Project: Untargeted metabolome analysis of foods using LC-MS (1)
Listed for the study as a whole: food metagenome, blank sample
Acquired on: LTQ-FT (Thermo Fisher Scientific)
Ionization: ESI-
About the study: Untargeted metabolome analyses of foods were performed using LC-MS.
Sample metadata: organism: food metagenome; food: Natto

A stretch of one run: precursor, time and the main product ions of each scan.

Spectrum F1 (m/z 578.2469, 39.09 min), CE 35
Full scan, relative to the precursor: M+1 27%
[560.3229,999] | [561.2794,351] | [542.2906,17] | [429.3014,14]

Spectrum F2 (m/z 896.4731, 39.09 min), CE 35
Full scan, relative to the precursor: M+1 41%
[878.5051,999] | [879.5773,924] | [468.2735,888] | [469.3341,271] | [861.5944,165] | [860.3953,130]
[712.4779,83] | [750.4781,70] | [713.5309,57] | [486.3272,48] | [751.4155,46] | [340.3722,46]
[450.4020,39] | [834.5295,39]

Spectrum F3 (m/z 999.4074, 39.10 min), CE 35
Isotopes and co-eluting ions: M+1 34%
[981.4006,999] | [964.3171,92] | [963.4810,71] | [982.3912,42] | [749.4651,36] | [652.2308,28]
[955.3580,19] | [669.5034,13] | [884.2926,12]

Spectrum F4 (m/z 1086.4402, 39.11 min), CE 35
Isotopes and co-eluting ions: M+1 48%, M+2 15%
[1068.3528,999] | [749.3484,50] | [652.4746,33] | [1050.1880,25] | [669.2365,23] | [1038.2169,13]
[853.3027,12] | [1041.7697,10]

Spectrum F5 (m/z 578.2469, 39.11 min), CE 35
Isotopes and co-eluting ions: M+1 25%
[560.3006,999] | [561.2902,306] | [429.3104,16] | [542.3547,14]

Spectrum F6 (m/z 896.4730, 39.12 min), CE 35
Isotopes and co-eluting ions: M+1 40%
[878.5714,999] | [468.3379,663] | [879.5159,561] | [469.3262,232] | [860.4623,145] | [861.5770,129]
[712.4909,99] | [750.4094,56] | [450.3298,42] | [486.3295,33] | [834.4979,33] | [713.4918,31]
[694.5700,30] | [706.5069,30]

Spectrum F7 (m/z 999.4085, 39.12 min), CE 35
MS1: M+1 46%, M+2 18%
[981.3690,999] | [982.4141,60] | [963.3212,54] | [964.4480,53] | [749.3586,45] | [954.6279,40]
[652.3746,35] | [635.3251,14] | [951.5057,12] | [955.6016,12] | [821.6470,10]

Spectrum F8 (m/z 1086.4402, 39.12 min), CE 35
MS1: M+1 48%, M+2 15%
[1068.4204,999] | [1069.3602,210] | [749.4019,33] | [652.3831,25] | [1050.4856,22] | [669.3994,15]
[1051.4421,11]

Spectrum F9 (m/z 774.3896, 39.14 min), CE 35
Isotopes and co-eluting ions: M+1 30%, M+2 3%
[756.5472,999] | [755.9418,242] | [738.3629,227] | [712.4062,35] | [730.3990,27] | [694.3677,22]
[495.1516,13] | [556.3297,11]

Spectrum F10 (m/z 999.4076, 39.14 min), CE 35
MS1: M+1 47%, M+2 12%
[981.4857,999] | [980.8247,143] | [955.7419,78] | [982.5891,72] | [882.6925,48] | [655.9257,47]
[687.6357,44] | [749.2312,42] | [652.6385,38] | [712.4955,35] | [741.4957,35] | [884.7345,30]
[739.4914,25] | [968.8647,23]

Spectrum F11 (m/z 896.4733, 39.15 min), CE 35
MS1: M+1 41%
[878.5132,999] | [468.3342,743] | [879.4968,553] | [469.4229,198] | [860.5101,157] | [861.5005,100]
[712.4378,84] | [750.5063,61] | [450.3312,51] | [713.4798,45] | [486.3260,37] | [834.4901,29]
[706.4537,28] | [707.5844,27]

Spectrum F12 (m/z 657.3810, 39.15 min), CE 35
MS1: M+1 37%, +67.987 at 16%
[627.5203,999] | [639.4427,974] | [330.2119,508] | [638.6299,452] | [328.2203,450] | [613.5201,379]
[595.4843,315] | [327.3896,290] | [428.2087,261] | [552.3156,227] | [298.2220,218] | [508.5019,215]
[647.9280,210] | [570.4752,207]

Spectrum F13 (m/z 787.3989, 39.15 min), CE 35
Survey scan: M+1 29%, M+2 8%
[769.3021,999] | [315.1153,15] | [742.4359,13] | [743.6198,10] | [721.4343,10]

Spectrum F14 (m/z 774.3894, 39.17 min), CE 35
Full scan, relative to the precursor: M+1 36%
[756.4919,999] | [738.4482,295] | [755.5964,151] | [730.4259,49] | [712.4010,38] | [757.6353,21]
[694.4295,16] | [612.4371,15] | [556.4056,11]

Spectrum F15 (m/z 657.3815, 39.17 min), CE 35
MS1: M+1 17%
[627.5356,999] | [639.4147,843] | [328.2821,511] | [330.1909,397] | [613.5106,321] | [595.3600,312]
[638.5438,300] | [570.4543,253] | [428.1867,248] | [298.2065,228] | [327.2975,221] | [647.9188,196]
[552.3669,195] | [508.4061,193]

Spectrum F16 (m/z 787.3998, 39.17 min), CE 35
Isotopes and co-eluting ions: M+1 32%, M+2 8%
[769.3791,999] | [743.6246,22] | [315.2406,21] | [757.3387,19] | [756.7109,12] | [751.4503,12]

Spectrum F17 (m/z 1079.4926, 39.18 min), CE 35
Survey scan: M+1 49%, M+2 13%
[1061.4382,999] | [1062.4980,921] | [1035.4492,479] | [831.4164,409] | [1017.5111,359] | [1036.5802,336]
[960.4235,303] | [1018.5349,302] | [832.5110,246] | [961.4371,228] | [978.5607,217] | [1043.4196,215]
[1044.5349,205] | [813.3434,135]

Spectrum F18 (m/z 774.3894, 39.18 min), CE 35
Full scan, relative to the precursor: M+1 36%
[757.4122,999] | [739.4772,275] | [756.4289,183] | [738.4179,48] | [731.3929,26] | [713.4095,23]
[745.5432,17] | [695.5102,13]

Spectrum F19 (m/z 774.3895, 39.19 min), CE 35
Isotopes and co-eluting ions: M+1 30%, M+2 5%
[756.3620,999] | [738.4261,262] | [712.6910,14] | [694.3818,14] | [730.5041,12] | [757.4274,12]
[495.3350,11]

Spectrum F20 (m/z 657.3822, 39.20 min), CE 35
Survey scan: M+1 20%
[639.4107,999] | [627.4739,957] | [328.2437,381] | [613.3643,286] | [595.4581,248] | [330.1771,242]
[327.3907,241] | [570.4865,239] | [552.3832,223] | [647.9965,207] | [638.4991,204] | [428.1704,183]
[298.2789,181] | [508.4586,170]

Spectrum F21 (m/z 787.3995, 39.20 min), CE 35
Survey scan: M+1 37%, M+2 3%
[769.3603,999] | [770.2095,28] | [742.5230,20] | [743.3715,20] | [721.4994,18] | [756.4051,14]
[574.2437,13] | [724.4783,11]

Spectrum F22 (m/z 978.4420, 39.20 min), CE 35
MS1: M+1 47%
[960.4375,999] | [849.4578,600] | [831.4068,314] | [959.5544,246] | [942.4901,212] | [948.4458,169]
[930.4999,133] | [718.4671,128] | [736.4297,123] | [631.4330,118] | [502.4299,82] | [813.3185,74]
[801.4366,57] | [520.3849,53]

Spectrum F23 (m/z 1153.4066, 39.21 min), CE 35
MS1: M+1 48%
[1007.2686,999] | [1134.4441,190] | [989.2788,110] | [769.0894,55] | [483.2866,43] | [999.5159,42]
[1090.6931,37] | [829.3962,32] | [1135.4370,31] | [847.2437,24] | [727.1818,24] | [1108.7540,19]
[889.3135,19] | [1037.6405,18]

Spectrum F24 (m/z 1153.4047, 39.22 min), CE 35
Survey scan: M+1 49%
[1007.3831,999] | [1134.4325,189] | [989.3132,110] | [1135.6021,78] | [483.3296,58] | [1109.3613,42]
[727.2822,31] | [1093.7429,25] | [787.4485,24] | [829.0458,22] | [999.4873,22] | [769.2682,17]
[1033.4491,15] | [742.6533,15]

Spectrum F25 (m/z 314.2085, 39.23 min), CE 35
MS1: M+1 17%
[129.9803,999] | [270.2297,316] | [183.1246,251] | [296.1910,13]

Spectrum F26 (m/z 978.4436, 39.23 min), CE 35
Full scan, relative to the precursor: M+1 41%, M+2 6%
[960.4814,999] | [849.4276,657] | [831.4974,306] | [942.5120,282] | [959.6531,216] | [930.5435,171]
[948.5717,163] | [631.4265,110] | [736.4503,89] | [718.5464,87] | [813.4783,83] | [502.4319,81]
[520.3934,58] | [801.3253,52]

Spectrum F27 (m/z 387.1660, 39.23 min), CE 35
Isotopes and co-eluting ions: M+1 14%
[163.1082,999] | [369.2603,436] | [207.1401,334] | [368.1974,239] | [225.1374,167] | [357.3442,140]
[324.2999,58] | [342.7566,52] | [296.2186,50] | [279.2531,46] | [112.9716,44] | [119.0080,38]
[356.3028,36] | [208.9628,30]

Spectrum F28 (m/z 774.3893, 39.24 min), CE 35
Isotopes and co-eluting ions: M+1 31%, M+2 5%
[757.3993,999] | [756.4349,474] | [739.5267,246] | [738.6439,108] | [745.4379,71] | [731.5372,36]
[560.3990,21] | [713.4285,19] | [695.4055,17] | [744.0305,17] | [758.2673,16] | [644.7776,13]
[705.4077,12] | [712.4429,10]

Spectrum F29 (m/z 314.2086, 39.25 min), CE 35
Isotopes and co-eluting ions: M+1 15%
[130.0097,999] | [270.3163,320] | [183.1439,264] | [243.2296,12] | [155.0726,10]

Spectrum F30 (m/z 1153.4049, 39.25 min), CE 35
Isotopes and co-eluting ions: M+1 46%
[1007.3829,999] | [1134.4735,143] | [1135.6021,95] | [989.3066,94] | [483.2411,86] | [999.1449,41]
[889.0900,30] | [787.4507,21] | [1079.4473,21] | [727.0522,17] | [1000.4967,16] | [847.2118,15]
[769.2119,14] | [1117.6311,13]
